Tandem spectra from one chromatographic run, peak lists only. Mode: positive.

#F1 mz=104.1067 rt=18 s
LARGE (50-100%)	104.1077
MEDIUM (15-50%)	87.0414
SMALL (0-15%)	86.0626

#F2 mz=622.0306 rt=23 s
LARGE (50-100%)	622.0290
SMALL (0-15%)	206.9690 211.9235 227.9253 228.9002 245.9359 267.9060 269.9327 270.9176 274.9329 287.9470 289.9416 290.9218 350.9635 355.2234 413.9738 455.9860 460.7847 473.8781 477.9964 540.0082 558.0177

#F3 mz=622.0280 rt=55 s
LARGE (50-100%)	622.0279
SMALL (0-15%)	219.9861 228.9081 245.9042 246.9264 247.9256 248.9127 269.9483 311.9465 312.0121 312.9535 316.9450 331.9567 349.9557 354.0933 393.9475 413.9604 456.0173 476.0028 477.9914 525.2062 558.0141

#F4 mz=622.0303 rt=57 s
LARGE (50-100%)	622.0318
MEDIUM (15-50%)	246.9243
SMALL (0-15%)	185.9500 207.9170 208.9257 212.9166 212.9854 225.9310 229.9241 234.8352 242.9310 245.9427 247.9323 250.9002 272.9355 285.9449 321.9680 325.1043 352.9401 359.3401 467.0309 477.9913

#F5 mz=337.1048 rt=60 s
LARGE (50-100%)	337.1047
SMALL (0-15%)	102.0509 128.0435 177.0513 191.0204 210.8623 222.1163 233.9365 255.9534 258.8721 271.0658 293.0254 303.0824 306.9972 315.0657 315.9524 333.3785

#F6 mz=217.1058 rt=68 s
LARGE (50-100%)	217.1049
SMALL (0-15%)	130.0863 159.9861

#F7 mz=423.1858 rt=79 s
LARGE (50-100%)	163.0623 183.1166 318.0858 335.0552
MEDIUM (15-50%)	265.1111 265.8835 337.8714 341.0278 421.2332

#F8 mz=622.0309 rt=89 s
LARGE (50-100%)	622.0306
MEDIUM (15-50%)	177.0497 540.0139
SMALL (0-15%)	149.0506 212.9136 215.0024 222.9656 223.9519 234.9182 247.9232 261.9987 265.9477 290.9247 291.9394 293.9322 331.9540 383.4037 393.9832 475.9777 488.4898 540.2537 583.4772

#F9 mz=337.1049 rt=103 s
LARGE (50-100%)	337.1063
SMALL (0-15%)	74.9544 105.0310 160.0071 163.0300 175.0381 177.0511 187.0282 200.0379 252.9709 261.0559 267.0021 281.9833 297.0039 306.0616 317.1146 317.1423 323.0363 334.1255 335.1962

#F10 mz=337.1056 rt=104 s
LARGE (50-100%)	337.1068
SMALL (0-15%)	129.0969 130.0220 130.0478 215.0112 225.0397 236.0374 251.1044 257.0136 258.9541 272.1382 273.0392 283.0343 297.0402 311.9218 313.1511 317.9464 321.1124 321.1890 332.2197 335.2182

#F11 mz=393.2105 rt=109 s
LARGE (50-100%)	393.2123
MEDIUM (15-50%)	231.0515
SMALL (0-15%)	126.0036 144.0281 274.0999 290.8584 295.1984 311.0598 314.2756 319.7993 322.8911 327.1975 329.1693 342.9395 343.0740 348.1906

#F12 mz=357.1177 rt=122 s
LARGE (50-100%)	357.1154
SMALL (0-15%)	169.0862 170.9851 177.0587 205.0298 245.0496 266.0309 277.9409 289.0479 297.0123 309.9100 313.1293 324.9738 329.0862 330.0385 333.2077 337.1042 338.1163 343.0514 345.7615 353.0927 355.2250

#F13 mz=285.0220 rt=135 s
LARGE (50-100%)	156.0112 285.0255
MEDIUM (15-50%)	92.0490 108.0444
SMALL (0-15%)	107.9476 129.0555 157.0151 158.0085 211.0306 241.0124 242.0026 242.9834 245.0297 262.0439

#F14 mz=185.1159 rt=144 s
LARGE (50-100%)	185.1148
MEDIUM (15-50%)	158.0142 167.0476
SMALL (0-15%)	75.0342 106.0364 107.0931 116.9361 126.0292 126.9564 139.9995 145.9178 146.0008 154.9639 156.0199 159.0766 163.9402 168.9807 169.0531 172.0224 178.1228 181.9557 181.9778

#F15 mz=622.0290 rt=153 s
LARGE (50-100%)	622.0322
SMALL (0-15%)	232.9180 245.9400 253.1094 266.9440 267.9439 275.9449 283.9505 286.9328 289.9479 326.1122 373.0211 393.9727 407.0469 413.9808 415.9712 461.5092 538.0164 538.4846 540.0243 541.7675 545.9862

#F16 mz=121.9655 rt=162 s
LARGE (50-100%)	121.9654
SMALL (0-15%)	112.9666

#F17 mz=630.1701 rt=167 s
LARGE (50-100%)	303.0893 476.1102 630.1720
MEDIUM (15-50%)	153.0174 177.0535 195.0279 304.0863 331.0992 431.1418 447.1344 449.1497 465.1379
SMALL (0-15%)	85.0283 117.0355 173.0196 179.0546 231.0907 287.0611 325.0923 342.0276 359.0631 443.0848

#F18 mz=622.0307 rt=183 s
LARGE (50-100%)	622.0312
SMALL (0-15%)	151.0900 183.9597 207.0661 208.9596 235.1328 274.9239 306.2592 317.0652 325.0296 326.1461 329.9772 361.7058 411.9829 459.5330 475.9860 507.5059 530.9494 539.9666 540.0117 540.9913 543.6609

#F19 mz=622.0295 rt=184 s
LARGE (50-100%)	622.0350
SMALL (0-15%)	165.9729 227.9367 230.1421 247.9293 248.9189 249.0359 265.9333 284.9447 332.8847 332.9735 349.9051 353.9591 373.9729 378.4359 411.2225 469.0464 498.9854 528.0001 540.0056 558.0288 618.8146

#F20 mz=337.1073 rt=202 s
LARGE (50-100%)	337.1046
SMALL (0-15%)	177.0575 189.0476 190.0134 192.9606 196.9888 200.9991 211.0681 215.1815 226.9637 273.0318 300.0038 301.0224 331.0747

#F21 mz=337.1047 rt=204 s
LARGE (50-100%)	337.1086
SMALL (0-15%)	159.9419 165.1587 168.9300 173.0119 205.9975 231.0772 246.8958 255.2051 262.8916 265.1207 279.1233 290.0292 299.1474 302.8749 308.9587 310.9290 313.3582 319.1204 326.9633 330.1223 331.2142

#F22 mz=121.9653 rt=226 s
LARGE (50-100%)	121.9635
SMALL (0-15%)	83.0841 98.0151 113.9709

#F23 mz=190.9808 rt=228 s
LARGE (50-100%)	149.9524 167.9663
MEDIUM (15-50%)	105.9592 127.0757 151.9506 156.0651 169.9630 177.9922 184.9850
SMALL (0-15%)	79.0206 82.0707 97.0592 145.0268 146.9807 152.1399 153.0574 154.9993 157.9866 164.0306 172.0577 173.0632 189.1039

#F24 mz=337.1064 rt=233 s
LARGE (50-100%)	337.1018
SMALL (0-15%)	132.9804 136.9636 191.9320 196.0056 216.9671 225.0027 227.9960 244.8458 252.9744 260.8902 269.8744 280.0768 281.8463 290.8880 299.9139 301.9620 303.0379 310.9394 328.1123 331.2155 335.1003

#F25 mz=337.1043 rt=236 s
LARGE (50-100%)	337.1078
SMALL (0-15%)	137.1309 145.0288 177.0540 184.0011 211.0094 248.0566 259.0116 276.1121 290.9030 294.0718 294.8649 295.1172 297.8877 301.0182 310.1240 316.0199 316.0558 326.9478 333.8189 334.8488 335.1707

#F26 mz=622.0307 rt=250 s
LARGE (50-100%)	622.0287
SMALL (0-15%)	162.9944 243.9406 245.9382 252.9289 255.9160 285.9117 298.1725 299.3623 309.9926 329.9612 351.9663 398.3503 458.8076 472.5443 475.9920 478.0118 494.3247 510.7759 548.7288 601.2486 607.3309

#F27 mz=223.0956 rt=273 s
LARGE (50-100%)	223.0959
MEDIUM (15-50%)	85.0324 200.9921
SMALL (0-15%)	98.9873 105.0219 126.9625 131.0288 134.0158 140.9222 152.9573 159.0458 160.9900 161.0254 161.9383 172.9845 173.9614 175.0055 181.9740 192.9870 199.9994 202.8622 216.9695

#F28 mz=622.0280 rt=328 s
LARGE (50-100%)	622.0304
SMALL (0-15%)	117.9935 122.0010 152.9801 191.9594 229.0332 243.8937 245.1107 245.9453 246.9150 248.9331 263.9443 265.9494 276.8226 309.9543 351.9524 382.8813 391.2458 514.4705 520.0034 539.9958 552.9954

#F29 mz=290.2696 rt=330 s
LARGE (50-100%)	290.2725
MEDIUM (15-50%)	172.9487
SMALL (0-15%)	108.9558 131.0262 166.9158 186.8696 203.9150 232.9947 237.8316 242.2393 244.2567

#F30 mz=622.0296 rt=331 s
LARGE (50-100%)	622.0307
MEDIUM (15-50%)	227.9209
SMALL (0-15%)	222.9764 234.8682 243.9317 267.0974 268.9339 270.9435 291.8931 327.9696 331.9551 352.9444 356.3035 372.9472 392.0217 415.1555 468.0771 504.4340 568.7024 587.5487 600.9720 602.6465

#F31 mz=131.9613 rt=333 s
LARGE (50-100%)	121.9634
MEDIUM (15-50%)	131.9619
SMALL (0-15%)	90.9028 98.9948 122.0171

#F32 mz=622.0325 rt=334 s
LARGE (50-100%)	622.0381
MEDIUM (15-50%)	306.0832 540.0099
SMALL (0-15%)	99.0411 109.0650 127.0400 185.9357 245.9365 286.9408 288.9282 289.9429 342.3731 357.0069 370.9556 371.9604 383.8679 393.9674 394.9276 413.9772 449.2706 601.0732 606.6809

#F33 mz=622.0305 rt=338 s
LARGE (50-100%)	622.0323
SMALL (0-15%)	156.9297 228.9052 239.9307 245.9436 246.9816 269.9405 287.9253 309.9077 309.9359 311.9513 330.0763 333.9499 391.9753 393.9720 413.9753 468.0182 484.4107 486.4539 535.6066 539.4668 540.0031

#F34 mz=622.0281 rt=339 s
LARGE (50-100%)	622.0300
SMALL (0-15%)	113.9647 245.9324 246.9190 247.0528 248.9227 269.9368 280.8947 310.1756 324.0780 347.0120 391.9872 433.0842 442.2337 457.9755 477.0110 477.9694 499.0085 539.9913 572.9681 594.5234 603.0545

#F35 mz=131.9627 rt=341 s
LARGE (50-100%)	121.9665

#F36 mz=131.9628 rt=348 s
LARGE (50-100%)	121.9655
MEDIUM (15-50%)	131.9607
SMALL (0-15%)	107.9414 123.8785 125.0235 127.9665

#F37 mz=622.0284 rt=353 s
LARGE (50-100%)	622.0309
MEDIUM (15-50%)	539.9970
SMALL (0-15%)	80.9488 250.9229 274.9332 285.0639 287.9571 309.9566 312.9573 316.9542 334.9284 353.8910 353.9550 360.9321 368.8185 413.9407 439.9000 457.9893 478.0005 480.3260 488.0125 568.7959

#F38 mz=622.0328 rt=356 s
LARGE (50-100%)	622.0347
MEDIUM (15-50%)	267.9427 393.9730 529.0139
SMALL (0-15%)	131.9579 135.0351 147.0673 229.9273 234.9202 243.9464 264.9326 307.9175 321.9425 351.9540 354.9550 363.8402 409.7198 460.5457 476.5732 498.9753 527.8494 550.8310

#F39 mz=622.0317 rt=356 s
LARGE (50-100%)	622.0344
MEDIUM (15-50%)	331.9615
SMALL (0-15%)	160.9513 186.9629 243.9432 244.9317 245.9347 248.9246 269.8932 334.9297 350.9506 393.9716 394.8357 422.9279 429.3846 462.5060 476.0232 535.9869 540.0087 545.6703 558.0319 575.0139

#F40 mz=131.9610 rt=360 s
LARGE (50-100%)	121.9653
MEDIUM (15-50%)	131.9624
SMALL (0-15%)	98.9520 107.9386 122.9556 123.9629 130.0060

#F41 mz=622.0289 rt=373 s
LARGE (50-100%)	622.0300
SMALL (0-15%)	184.9570 227.8715 229.9215 247.9302 295.0129 302.8019 329.2135 345.8254 347.9583 351.9537 367.9762 371.0142 374.9796 399.0704 415.1854 416.9520 423.2545 477.9720 491.9942 535.9785 540.0026

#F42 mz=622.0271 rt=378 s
LARGE (50-100%)	622.0316
SMALL (0-15%)	163.0307 191.9560 208.9624 221.0571 223.1171 232.9228 247.9335 287.9197 287.9494 324.8780 332.9346 334.9931 352.9541 374.9440 411.9181 478.0002 483.0937 490.7951 492.8416 506.8138 531.9977

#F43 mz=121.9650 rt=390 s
LARGE (50-100%)	121.9635
SMALL (0-15%)	80.9429 98.9407 109.9306 112.9645 116.9875

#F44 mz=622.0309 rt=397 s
LARGE (50-100%)	622.0265
MEDIUM (15-50%)	202.9841 411.9824
SMALL (0-15%)	148.9660 151.9444 189.9412 227.9618 269.9574 336.8612 336.9362 370.1223 393.9695 408.1568 459.8076 477.9385 477.9895 528.9055 533.2966 540.4950 574.9982 580.4998 587.1071

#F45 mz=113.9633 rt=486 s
LARGE (50-100%)	91.0011 91.9989
MEDIUM (15-50%)	90.9477 103.0088 113.9638
SMALL (0-15%)	81.9958 82.9915 95.9798 100.0070 102.9359 104.0085 111.0148

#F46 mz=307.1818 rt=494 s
LARGE (50-100%)	307.1837
MEDIUM (15-50%)	161.1322
SMALL (0-15%)	133.1008 147.0548 161.9883 162.1410 174.9045 197.0592 242.9317 251.1216 258.8777 305.1657

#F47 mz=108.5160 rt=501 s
LARGE (50-100%)	87.0036 89.9929 98.0093 98.0285 98.9428

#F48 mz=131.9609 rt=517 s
LARGE (50-100%)	121.9657
MEDIUM (15-50%)	131.9637
SMALL (0-15%)	85.0285 103.9470 107.9409 114.9651 122.9640 123.9593

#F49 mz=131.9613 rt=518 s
LARGE (50-100%)	121.9646
MEDIUM (15-50%)	131.9623
SMALL (0-15%)	86.0962 103.9493 113.9649 122.9713 123.9634

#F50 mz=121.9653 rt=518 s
LARGE (50-100%)	121.9641
SMALL (0-15%)	100.9469 108.9386 111.9272 113.9757

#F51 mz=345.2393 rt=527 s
LARGE (50-100%)	345.2373
MEDIUM (15-50%)	338.7404
SMALL (0-15%)	141.9569 163.0700 257.9828 280.8481 281.8452 287.9771 298.8571 300.8661 306.8907 320.9003

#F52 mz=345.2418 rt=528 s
LARGE (50-100%)	345.2428
SMALL (0-15%)	190.8772 212.9714 220.9457 236.8900 244.8795 252.9007 254.8729 282.8585 298.8717 305.8722 306.9496 308.8976 321.8936 323.8723

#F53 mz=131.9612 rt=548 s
LARGE (50-100%)	121.9661
MEDIUM (15-50%)	131.9610
SMALL (0-15%)	107.9400 111.0154 117.9397 121.9324 123.9655

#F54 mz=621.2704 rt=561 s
LARGE (50-100%)	621.2703
SMALL (0-15%)	244.9229 302.1395 416.1664 419.2194 433.2101 434.2140 445.1873 445.2206 446.2099 456.7264 463.2346 475.2232 476.1960 504.2563 505.1940 521.2437 522.2366 541.8632 547.2401 550.2645 593.2780

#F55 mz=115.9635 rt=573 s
LARGE (50-100%)	91.9988 92.9992
MEDIUM (15-50%)	74.9353 82.9932 88.9931 92.9490 104.0077
SMALL (0-15%)	83.9357 107.9393 109.9347

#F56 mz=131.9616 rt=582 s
LARGE (50-100%)	121.9652
MEDIUM (15-50%)	131.9624
SMALL (0-15%)	123.9632

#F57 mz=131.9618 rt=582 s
LARGE (50-100%)	121.9651
MEDIUM (15-50%)	131.9612
SMALL (0-15%)	103.9553 120.9037 123.9652

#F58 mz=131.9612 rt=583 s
LARGE (50-100%)	121.9658
MEDIUM (15-50%)	131.9623
SMALL (0-15%)	107.9411 122.9723 123.9631

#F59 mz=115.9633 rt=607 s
LARGE (50-100%)	83.9930 91.9994 92.9977 104.0092
MEDIUM (15-50%)	74.9355 98.9000 101.0026 105.0062 111.9386 115.9644
SMALL (0-15%)	82.9959

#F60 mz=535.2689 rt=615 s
LARGE (50-100%)	535.2698
MEDIUM (15-50%)	447.2199
SMALL (0-15%)	278.9097 290.9850 322.1258 336.1621 387.3077 390.1803 394.0662 404.1836 405.2429 417.2020 419.2225 433.1464 433.2052 434.2407 435.2502 448.2269 461.2404 506.2336 507.2902 508.2758

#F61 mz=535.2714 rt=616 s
LARGE (50-100%)	535.2698
MEDIUM (15-50%)	405.2091 419.2296
SMALL (0-15%)	257.8536 316.8824 346.1778 356.8229 360.7728 387.1590 389.2303 390.1827 419.1922 419.7838 420.2298 433.2349 435.2504 447.2035 463.2869 491.2434 506.2264 507.2735 520.2458

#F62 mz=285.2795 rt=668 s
LARGE (50-100%)	285.2810
SMALL (0-15%)	87.9794 103.0773 111.1167 135.0800 137.9315 149.1321 163.1487 165.1633 198.1109 205.1802 208.9444 220.8681 226.9532 229.2205 230.0688 240.9025 245.1206 245.8808 247.2504 254.9327 280.9077

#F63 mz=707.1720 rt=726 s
LARGE (50-100%)	707.1682
SMALL (0-15%)	226.0397 229.0010 267.0006 282.0525 289.1277 330.1032 357.2782 371.0951 372.0994 374.1009 388.9063 393.1934 404.7713 431.0772 447.1091 535.9099 554.7986 579.7220 580.3445 671.5898 678.9521

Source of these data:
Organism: Citrus sinensis
Mass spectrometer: maXis 4G
Preparation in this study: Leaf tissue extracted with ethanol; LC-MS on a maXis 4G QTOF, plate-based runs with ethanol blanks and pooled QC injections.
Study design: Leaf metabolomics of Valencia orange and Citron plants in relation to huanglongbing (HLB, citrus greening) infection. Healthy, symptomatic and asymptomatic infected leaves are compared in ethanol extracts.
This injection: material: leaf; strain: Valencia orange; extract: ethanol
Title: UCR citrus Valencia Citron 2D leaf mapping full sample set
